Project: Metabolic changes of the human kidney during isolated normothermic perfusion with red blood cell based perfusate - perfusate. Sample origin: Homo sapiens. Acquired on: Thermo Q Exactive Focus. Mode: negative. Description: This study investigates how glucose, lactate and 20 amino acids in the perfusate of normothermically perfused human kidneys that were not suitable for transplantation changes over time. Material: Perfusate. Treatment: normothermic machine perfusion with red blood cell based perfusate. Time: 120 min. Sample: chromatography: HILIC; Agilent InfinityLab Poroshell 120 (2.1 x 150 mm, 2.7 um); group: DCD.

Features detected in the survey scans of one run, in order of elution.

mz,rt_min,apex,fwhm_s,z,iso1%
185.057,9.30,1.8e5,15,1,8
96.986,9.30,5.4e4,21,-,-
182.989,9.30,3.0e4,114,-,-
140.986,9.34,9.7e4,8,-,-
326.109,9.34,3.4e4,63,-,-
209.041,9.35,2.8e4,27,-,-
119.000,9.36,4.1e4,12,-,-
119.071,9.36,3.3e4,2,-,-
328.124,9.39,3.2e4,16,-,-
222.968,9.42,3.3e4,92,-,-
140.986,9.43,9.2e4,10,-,-
105.019,9.44,1.3e5,10,-,-
262.069,9.46,1.4e5,16,-,-
202.048,9.46,7.9e4,14,-,-
383.122,9.46,4.0e4,12,1,25
163.040,9.47,3.4e4,14,-,-
265.044,9.48,1.6e5,13,1,10
360.130,9.48,3.2e4,17,-,-
403.157,9.48,2.8e4,17,-,-
276.054,9.49,6.2e4,14,-,-
218.103,9.49,3.9e4,45,-,-
105.019,9.50,1.5e5,6,-,-
131.037,9.50,6.3e4,16,-,-
96.986,9.50,5.1e4,19,-,-
467.153,9.51,1.0e5,15,-,-
153.992,9.51,4.5e4,264,-,-
229.119,9.52,2.5e5,47,1,11
198.075,9.52,8.6e4,16,-,-
411.093,9.52,4.9e4,11,-,-
206.010,9.52,3.0e4,15,-,-
283.078,9.57,3.1e4,75,-,-
209.004,9.59,2.8e4,37,-,-
332.084,9.59,2.2e5,100,-,-
187.097,9.62,2.7e5,10,-,-
129.019,9.62,5.9e4,57,-,-
140.986,9.63,9.4e4,28,-,-
119.070,9.63,4.0e4,5,-,-
119.001,9.63,3.7e4,4,-,-
105.019,9.64,1.7e5,6,-,-
225.015,9.64,3.0e4,18,-,-
157.976,9.68,5.1e4,102,-,-
128.004,9.68,3.0e4,31,-,-
180.078,9.69,3.0e4,63,-,-
196.059,9.70,6.7e4,13,-,-
91.004,9.70,4.7e4,51,-,-
135.030,9.70,3.2e4,7,-,-
119.069,9.70,4.2e4,3,-,-
141.062,9.70,3.2e4,6,-,-
171.077,9.70,3.2e4,15,-,-
141.063,9.73,2.8e4,3,-,-
119.070,9.74,4.5e4,3,-,-
105.019,9.75,1.8e5,7,-,-
119.001,9.76,4.5e4,7,-,-
142.975,9.76,3.0e4,46,-,-
122.025,9.79,2.9e4,7,-,-
346.993,9.79,2.5e5,14,-,-
213.013,9.79,5.9e4,27,-,-
105.019,9.80,1.9e5,5,-,-
96.986,9.83,4.5e4,7,-,-
158.989,9.84,3.7e4,62,-,-
220.971,9.84,7.5e4,106,-,-
101.981,9.84,5.6e4,32,-,-
148.970,9.84,2.8e4,47,-,-
143.021,9.85,1.3e5,95,-,-
254.961,9.85,2.8e4,32,-,-
173.957,9.86,4.3e4,75,-,-
105.019,9.86,1.8e5,2,-,-
232.979,9.86,8.1e4,85,-,-
141.061,9.86,3.6e4,11,-,-
135.030,9.88,9.5e4,7,-,-
145.971,9.89,3.0e4,28,-,-
143.991,9.90,4.8e4,39,-,-
105.019,9.90,1.9e5,2,-,-
223.020,9.90,1.7e5,40,-,-
135.030,9.92,1.1e5,3,-,-
154.947,9.92,6.1e4,77,-,-
428.103,9.93,1.6e5,91,-,-
122.025,9.93,2.8e4,8,-,-
204.970,9.95,3.0e4,33,-,-
144.975,9.95,3.9e4,38,-,-
102.056,9.97,3.5e4,15,-,-
450.085,9.98,5.4e4,51,-,-
96.986,9.98,4.9e4,8,-,-
135.030,9.99,1.3e5,4,-,-
181.009,9.99,8.6e4,74,-,-
141.063,9.99,3.2e4,8,-,-
140.973,9.99,3.0e4,3,-,-
217.003,10.01,1.6e5,56,-,-
235.974,10.02,1.9e5,55,-,-
145.098,10.03,1.3e5,142,-,-
332.047,10.03,3.8e4,51,-,-
105.019,10.04,2.0e5,6,-,-
187.072,10.06,1.5e5,37,-,-
201.025,10.06,7.4e4,50,-,-
135.030,10.08,1.3e5,5,-,-
116.035,10.08,7.1e4,73,-,-
119.070,10.08,4.6e4,5,-,-
105.019,10.10,1.9e5,4,-,-
368.081,10.10,1.8e5,124,-,-
236.971,10.10,1.2e5,64,-,-
